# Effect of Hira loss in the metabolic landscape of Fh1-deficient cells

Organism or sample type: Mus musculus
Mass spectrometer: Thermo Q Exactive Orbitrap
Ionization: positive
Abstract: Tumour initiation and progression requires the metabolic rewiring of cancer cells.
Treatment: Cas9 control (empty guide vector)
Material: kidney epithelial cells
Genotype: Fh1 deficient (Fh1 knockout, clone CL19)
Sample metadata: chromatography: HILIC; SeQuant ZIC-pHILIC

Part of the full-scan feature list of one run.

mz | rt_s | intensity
79.021 | 726 | 4.4e6
90.091 | 726 | 3.2e6
130.050 | 726 | 2.7e6
125.071 | 726 | 2.5e6
104.070 | 734 | 5.0e6
242.642 | 739 | 1.1e7
104.070 | 739 | 5.6e6
291.129 | 740 | 3.0e7
584.088 | 741 | 3.3e6
79.021 | 745 | 2.4e6
124.087 | 750 | 3.6e6
104.070 | 755 | 5.6e6
83.060 | 755 | 4.7e6
124.087 | 755 | 3.4e6
101.071 | 762 | 9.3e6
104.071 | 764 | 5.9e6
124.087 | 764 | 3.5e6
203.150 | 766 | 5.2e6
79.021 | 767 | 2.7e6
508.002 | 768 | 5.6e6
238.038 | 778 | 1.5e7
79.021 | 781 | 2.4e6
104.071 | 782 | 5.9e6
138.074 | 785 | 1.9e7
137.071 | 787 | 2.5e8
112.087 | 789 | 6.3e6
79.021 | 789 | 3.5e6
357.249 | 796 | 2.4e6
79.021 | 800 | 2.3e6
101.071 | 802 | 1.1e7
189.160 | 802 | 8.8e6
104.071 | 802 | 8.5e6
112.087 | 802 | 7.2e6
83.060 | 802 | 6.0e6
95.060 | 802 | 4.7e6
143.081 | 802 | 2.6e6
90.091 | 802 | 2.5e6
88.076 | 806 | 2.6e6
104.071 | 810 | 7.3e6
79.021 | 822 | 3.0e6
